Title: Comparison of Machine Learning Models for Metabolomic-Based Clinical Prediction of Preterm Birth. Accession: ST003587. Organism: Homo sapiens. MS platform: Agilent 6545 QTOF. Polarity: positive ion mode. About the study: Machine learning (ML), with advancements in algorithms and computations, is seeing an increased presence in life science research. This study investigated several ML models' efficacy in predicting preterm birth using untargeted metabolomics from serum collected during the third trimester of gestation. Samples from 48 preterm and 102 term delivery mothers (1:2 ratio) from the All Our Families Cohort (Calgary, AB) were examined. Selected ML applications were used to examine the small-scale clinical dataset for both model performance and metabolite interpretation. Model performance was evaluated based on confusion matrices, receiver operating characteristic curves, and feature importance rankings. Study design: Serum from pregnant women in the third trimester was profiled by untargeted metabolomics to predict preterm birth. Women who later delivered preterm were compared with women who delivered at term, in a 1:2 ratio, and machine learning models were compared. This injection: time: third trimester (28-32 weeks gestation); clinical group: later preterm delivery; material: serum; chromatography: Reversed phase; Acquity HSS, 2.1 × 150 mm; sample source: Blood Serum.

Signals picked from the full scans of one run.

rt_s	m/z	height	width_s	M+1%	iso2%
161	88.510	4.4e2	45	-	-
162	125.071	1.8e3	5	-	-
163	170.080	4.4e2	4	-	-
163	190.143	4.6e2	5	-	-
163	180.102	7.7e2	4	-	-
164	152.069	5.5e2	14	-	-
164	326.242	5.2e2	6	-	-
164	69.994	4.9e2	32	-	-
164	61.007	1.5e3	52	-	-
165	186.074	8.3e2	4	-	-
165	187.094	7.3e2	6	-	-
166	139.076	6.6e2	4	-	-
166	194.117	5.4e2	38	-	-
166	125.060	7.3e2	4	-	-
166	217.104	6.5e2	7	-	-
166	195.063	7.6e2	4	-	-
166	120.531	7.2e2	5	-	-
167	146.041	4.3e2	5	-	-
167	205.044	1.8e3	4	-	-
167	100.017	4.4e2	3	-	-
168	169.084	6.2e2	11	-	-
168	334.173	8.6e2	4	-	-
168	164.068	8.4e2	9	-	-
168	295.128	6.6e2	4	-	-
168	205.094	6.0e2	5	-	-
169	185.042	9.4e2	4	-	-
169	299.159	8.6e2	5	-	-
169	307.162	7.3e2	4	-	-
170	321.141	1.8e3	4	-	-
170	224.126	8.3e2	5	-	-
170	216.123	6.9e2	5	-	-
170	269.149	4.2e2	6	-	-
170	185.078	1.6e3	7	-	-
170	320.157	6.4e2	4	-	-
170	240.084	6.1e2	7	-	-
170	218.174	4.8e2	3	-	-
171	147.052	1.1e3	5	-	-
171	186.956	7.4e2	120	-	-
171	123.092	9.0e2	25	-	-
172	182.079	7.7e2	6	-	-
172	217.087	6.7e2	4	-	-
172	221.089	4.1e2	5	-	-
172	224.090	9.4e2	6	-	-
172	215.089	8.0e2	5	-	-
173	197.079	6.3e2	5	-	-
173	211.094	1.8e3	5	-	-
174	84.959	2.3e3	188	-	-
174	167.068	2.3e3	4	-	-
174	244.154	1.2e3	4	-	-
174	289.125	5.8e2	6	-	-
174	315.190	4.4e2	2	-	-
174	311.122	4.2e2	4	-	-
174	200.071	1.8e3	4	-	-
175	229.104	2.2e3	11	-	-
175	319.138	5.6e2	5	-	-
175	247.104	4.2e2	3	-	-
175	302.147	7.5e2	4	-	-
175	211.058	4.1e2	2	-	-
176	102.092	2.1e3	4	-	-
176	243.083	1.8e3	6	-	-
176	209.079	1.1e3	4	-	-
177	117.039	1.5e3	4	-	-
177	194.078	7.6e2	5	-	-
177	219.054	1.6e3	3	-	-
177	279.074	1.5e3	3	-	-
177	164.068	1.4e3	4	-	-
177	333.201	4.9e2	4	-	-
177	107.542	5.0e2	4	-	-
178	87.028	6.2e2	4	-	-
178	116.070	1.5e3	5	-	-
178	264.613	5.5e2	3	-	-
178	181.047	1.7e3	4	-	-
178	379.710	1.4e3	4	47	-
178	108.081	5.7e2	4	-	-
179	125.107	1.8e3	5	-	-
179	273.094	1.0e3	4	-	-
179	220.117	6.0e2	3	-	-
179	188.032	4.5e2	3	-	-
179	242.099	7.9e2	4	-	-
179	212.128	5.0e2	5	-	-
179	206.139	6.7e2	3	-	-
179	155.068	6.6e2	10	-	-
180	183.063	1.5e3	5	-	-
180	176.068	5.6e2	3	-	-
180	180.063	1.0e3	9	-	-
180	122.097	4.8e2	26	-	-
180	231.084	1.7e3	4	-	-
180	437.311	7.9e2	4	-	-
180	121.520	5.0e2	3	-	-
181	245.099	1.6e3	4	-	-
181	145.035	7.0e2	171	-	-
181	289.125	7.8e2	5	-	-
181	96.960	5.4e2	145	-	-
181	163.034	4.7e2	5	-	-
182	339.190	5.1e2	3	-	-
182	173.078	1.5e3	4	-	-
183	249.159	1.0e3	6	-	-
183	211.144	5.9e2	5	-	-
183	147.031	1.4e3	141	-	-
183	226.105	1.3e3	5	-	-
184	257.149	1.1e3	4	-	-
184	238.106	9.0e2	4	-	-
184	167.068	1.8e3	4	-	-
184	192.063	9.6e2	4	-	-
184	257.099	1.6e3	6	-	-
184	110.009	7.6e2	19	-	-
184	190.047	7.2e2	3	-	-
184	432.223	5.3e2	2	-	-
184	90.976	5.0e2	48	-	-
185	431.225	2.3e3	3	-	-
185	229.068	1.8e3	3	-	-
185	176.073	1.7e3	5	-	-
185	151.040	9.2e2	4	-	-
185	130.527	8.9e2	3	-	-
185	279.131	6.0e2	8	-	-
185	287.109	5.6e2	7	-	-
185	376.232	1.2e3	3	-	-
185	279.169	4.4e2	3	-	-
185	271.041	4.2e2	4	-	-
185	239.089	1.0e3	3	-	-
185	247.128	6.3e2	3	-	-
186	276.143	4.4e2	2	-	-
186	144.102	6.2e2	4	-	-
186	169.097	1.2e3	4	-	-
186	165.052	4.3e2	4	-	-
187	259.115	6.9e2	4	-	-
187	129.554	4.9e2	3	-	-
187	244.190	4.4e2	3	-	-
188	263.080	7.9e2	3	-	-
188	109.041	6.2e2	3	-	-
188	124.076	4.2e2	4	-	-
188	155.065	4.2e2	4	-	-
189	243.083	2.6e3	5	-	-
189	107.541	1.2e3	4	-	-
189	87.028	8.7e2	5	-	-
189	133.051	4.5e2	4	-	-
189	183.063	2.7e3	6	-	-
189	199.058	1.5e3	4	-	-
189	224.089	1.2e3	8	-	-
189	69.994	5.9e2	164	-	-
189	110.060	4.8e2	9	-	-
189	205.045	4.4e2	3	-	-
189	104.008	7.1e2	128	-	-
189	178.122	6.1e2	28	-	-
190	332.205	1.2e3	3	-	-
190	225.122	7.9e2	3	-	-
190	149.057	5.1e2	3	-	-
190	97.065	4.3e2	7	-	-
191	152.107	4.2e2	2	-	-
191	242.100	5.9e2	5	-	-
191	193.083	1.1e3	4	-	-
191	176.128	6.2e2	5	-	-
191	277.124	4.8e2	7	-	-
192	258.206	3.0e3	3	16	-
192	155.069	4.3e2	3	-	-
192	146.118	1.3e3	3	-	-
192	100.112	6.9e2	4	-	-
192	380.253	5.1e2	4	-	-
193	168.101	4.1e2	7	-	-
194	259.114	4.1e2	11	-	-
194	208.094	1.9e3	11	-	-
194	142.976	1.3e3	131	-	-
194	165.052	1.0e3	3	-	-
194	115.076	5.7e2	4	-	-
195	143.071	1.3e3	3	-	-
195	214.143	9.2e2	3	-	-
195	183.100	5.6e2	12	-	-
195	302.128	4.1e2	10	-	-
195	200.035	5.7e2	4	-	-
196	276.143	2.2e3	4	15	-
196	237.084	9.5e2	3	-	-
196	221.091	6.8e2	4	-	-
196	335.156	6.0e2	8	-	-
196	153.052	4.7e2	5	-	-
196	257.099	2.5e3	4	-	-
196	140.107	2.3e3	4	-	-
196	404.214	1.9e3	3	25	-
196	220.146	8.8e2	4	-	-
196	165.112	6.7e2	3	-	-
196	175.034	5.8e2	5	-	-
196	491.655	1.7e3	4	53	-
196	472.682	1.1e3	3	42	-
196	966.337	7.9e2	3	40	-
196	944.355	7.6e2	3	49	-
197	185.114	1.3e3	4	-	-
197	283.165	6.9e2	11	-	-
197	244.128	6.0e2	2	-	-
197	196.095	6.0e2	20	-	-
197	164.068	5.2e2	9	-	-
197	189.074	6.9e2	7	-	-
198	250.104	1.4e3	4	-	-
198	194.079	8.4e2	4	-	-
198	309.180	6.4e2	5	-	-
198	111.080	4.9e2	19	-	-
198	209.078	2.7e3	4	-	-
199	191.092	1.6e3	3	-	-
199	81.521	1.5e3	54	-	-
199	222.112	6.4e2	7	-	-
199	187.076	6.1e2	2	-	-
199	152.107	5.7e2	4	-	-
199	107.966	5.4e2	56	-	-
199	243.119	5.0e2	8	-	-
200	192.099	5.0e2	3	-	-
200	195.074	2.6e3	3	-	-
200	225.073	1.7e3	5	-	-
200	287.109	7.9e2	4	-	-
200	171.063	7.6e2	3	-	-
200	111.044	6.2e2	3	-	-
200	197.128	4.2e2	2	-	-
201	582.297	1.1e3	3	29	-
201	180.101	6.5e2	3	-	-
201	268.116	2.0e3	12	-	-
201	542.293	1.8e3	2	29	-
201	57.069	8.4e2	4	-	-
201	228.123	6.6e2	2	-	-
201	124.007	6.5e2	4	-	-
201	98.976	6.4e2	3	-	-
201	205.045	4.9e2	4	-	-
201	167.997	1.8e3	3	-	-
201	323.156	1.8e3	3	-	-
201	145.086	1.5e3	3	-	-
201	167.068	1.1e3	4	-	-
201	103.528	9.0e2	4	-	-
201	363.131	8.3e2	2	-	-
201	124.042	7.1e2	4	-	-
201	264.038	6.1e2	4	-	-
201	242.069	6.1e2	5	-	-
201	105.015	5.8e2	3	-	-
201	139.073	5.8e2	4	-	-
201	293.090	5.6e2	4	-	-
201	269.030	4.7e2	3	-	-
201	133.047	4.1e2	2	-	-
202	432.209	1.2e3	4	23	-
202	109.064	1.1e3	3	-	-
202	277.115	8.5e2	6	-	-
202	201.044	6.0e2	3	-	-
202	89.531	5.9e2	3	-	-
202	173.065	5.8e2	3	-	-
202	275.083	4.8e2	3	-	-
202	289.125	4.7e2	4	-	-
202	241.068	4.4e2	3	-	-
202	324.140	4.2e2	3	-	-
202	367.182	1.2e3	9	-	-
202	171.099	1.1e3	3	-	-
202	351.151	7.5e2	5	-	-
202	267.131	6.1e2	4	-	-
202	367.148	1.5e3	6	-	-
202	225.109	1.3e3	4	-	-
202	184.096	1.3e3	3	-	-
202	334.173	7.5e2	3	-	-
202	445.240	4.9e2	4	-	-
203	215.089	2.3e3	3	-	-
203	425.188	1.2e3	2	-	-
203	163.034	1.1e3	3	-	-
203	202.108	8.9e2	3	-	-
203	521.333	4.8e2	3	-	-
203	170.081	5.5e2	3	-	-
203	260.148	1.1e3	5	-	-
203	211.144	8.4e2	5	-	-
203	299.158	8.0e2	4	-	-
203	395.177	5.3e2	5	-	-
203	202.047	5.2e2	5	-	-
204	223.108	2.3e3	4	-	-
204	321.141	1.3e3	3	-	-
204	120.081	7.4e2	4	-	-
204	437.311	4.7e2	3	-	-
204	316.162	4.7e2	3	-	-
204	178.084	2.4e3	6	-	-
204	139.051	7.3e2	4	-	-
204	298.095	5.0e2	2	-	-
204	225.122	2.2e3	4	-	-
204	267.169	7.1e2	3	-	-
204	233.089	4.5e2	2	-	-
204	323.101	4.4e2	3	-	-
205	239.147	1.1e3	3	-	-
205	102.091	6.0e2	5	-	-
205	187.088	2.2e3	3	-	-
205	223.144	1.7e3	3	-	-
205	219.053	1.4e3	4	-	-
205	107.542	6.7e2	3	-	-
205	87.028	6.6e2	3	-	-
205	89.060	5.7e2	3	-	-
205	73.065	4.9e2	3	-	-
205	548.378	4.6e2	9	-	-
206	135.101	3.0e3	3	-	-
206	569.291	9.5e2	4	-	-
206	144.102	7.6e2	5	-	-
206	190.084	4.4e2	1	-	-
206	166.084	2.7e3	4	-	-
206	173.018	1.9e3	3	-	-
206	167.002	1.8e3	3	-	-
206	104.517	5.7e2	5	-	-
206	258.134	4.6e2	4	-	-
206	111.044	1.9e3	3	-	-
206	208.027	4.5e2	2	-	-
207	241.155	6.5e2	3	-	-
207	151.038	6.4e2	5	-	-
207	346.173	5.4e2	6	-	-
207	180.063	5.3e2	7	-	-
207	257.099	2.5e3	5	12	-
207	200.128	2.4e3	3	-	-
207	373.191	6.2e2	16	-	-
207	203.054	2.8e3	4	-	-
207	542.293	2.2e3	3	27	-
207	441.331	2.2e3	3	26	-
207	117.102	1.3e3	4	-	-
207	267.133	1.1e3	4	-	-
207	239.140	8.3e2	3	-	-
207	335.090	5.7e2	3	-	-
207	693.365	5.3e2	2	-	-
207	276.118	5.2e2	3	-	-
208	390.199	2.6e3	3	20	-
208	478.251	2.0e3	3	23	-
208	275.109	1.9e3	3	-	-
208	249.060	1.8e3	4	-	-
208	409.187	1.6e3	3	23	-
208	143.072	1.5e3	4	-	-
208	379.183	1.3e3	3	-	-
208	302.147	1.2e3	3	-	-
208	142.065	9.9e2	3	-	-
208	243.044	5.9e2	3	-	-
208	142.539	5.7e2	4	-	-
208	91.054	5.1e2	5	-	-
208	447.132	4.4e2	2	-	-
208	395.176	4.4e2	2	-	-
208	130.065	2.1e3	4	-	-
208	160.076	1.1e3	3	-	-
208	117.057	8.4e2	4	-	-
208	306.039	6.7e2	4	-	-
208	115.054	6.0e2	3	-	-
208	122.025	5.5e2	4	-	-
208	250.105	5.3e2	2	-	-
208	507.248	4.3e2	4	-	-
208	431.225	1.4e3	2	-	-
208	270.095	9.0e2	3	-	-
208	289.049	8.2e2	3	-	-
208	617.313	7.0e2	4	39	-
208	446.242	5.0e2	3	-	-
209	301.125	2.3e3	4	-	-
209	394.232	1.7e3	9	21	-
209	256.115	8.3e2	5	-	-
209	217.068	7.3e2	4	-	-
209	515.282	9.8e2	3	-	-
209	237.109	1.1e3	3	-	-
209	238.107	8.6e2	5	-	-
209	464.235	6.1e2	8	-	-
209	167.004	4.7e2	2	-	-
209	208.100	4.3e2	3	-	-
210	200.090	9.1e2	5	-	-
210	235.105	7.8e2	4	-	-
210	136.074	8.1e2	5	-	-
210	114.092	2.7e3	4	-	-
210	289.125	1.1e3	4	-	-
210	297.093	5.5e2	5	-	-
210	88.510	4.3e2	3	-	-
211	269.099	9.9e2	13	-	-
211	299.112	5.5e2	5	-	-
211	321.096	4.9e2	2	-	-
211	338.134	4.4e2	3	-	-
211	185.114	1.9e3	3	-	-
211	197.128	9.6e2	8	-	-
211	172.052	8.4e2	3	-	-
211	240.122	8.4e2	4	-	-
211	96.081	7.1e2	4	-	-
211	279.170	4.8e2	3	-	-
212	321.149	4.7e2	7	-	-
212	173.107	4.4e2	3	-	-
212	193.084	2.0e3	5	14	-
212	189.123	1.4e3	3	-	-
212	177.050	5.4e2	3	-	-
212	295.114	5.0e2	2	-	-
212	259.114	4.5e2	8	-	-
212	90.976	4.2e2	11	-	-
212	602.312	1.1e3	3	-	-
212	397.305	8.9e2	3	-	-
212	102.092	8.4e2	4	-	-
212	115.076	7.5e2	4	-	-
212	253.154	6.7e2	3	-	-
212	258.169	4.3e2	3	-	-
212	309.179	4.2e2	7	-	-
213	445.241	2.0e3	4	21	-
213	231.170	1.3e3	3	-	-
213	167.067	8.1e2	4	-	-
213	284.160	5.0e2	3	-	-
213	167.032	4.9e2	3	-	-
213	283.165	5.1e2	4	-	-
214	432.209	2.6e3	5	19	-
214	271.115	2.1e3	4	12	-
214	506.245	2.1e3	4	28	-
214	404.214	2.0e3	6	21	-
214	418.228	1.9e3	6	-	-
214	337.172	9.3e2	4	-	-
214	325.124	5.3e2	4	-	-
214	237.004	5.2e2	4	-	-
214	95.049	6.5e2	3	-	-
214	85.012	6.1e2	4	-	-
214	138.091	4.3e2	7	-	-
214	131.036	2.4e3	3	-	-
214	299.079	2.1e3	2	-	-
214	261.064	2.1e3	3	-	-
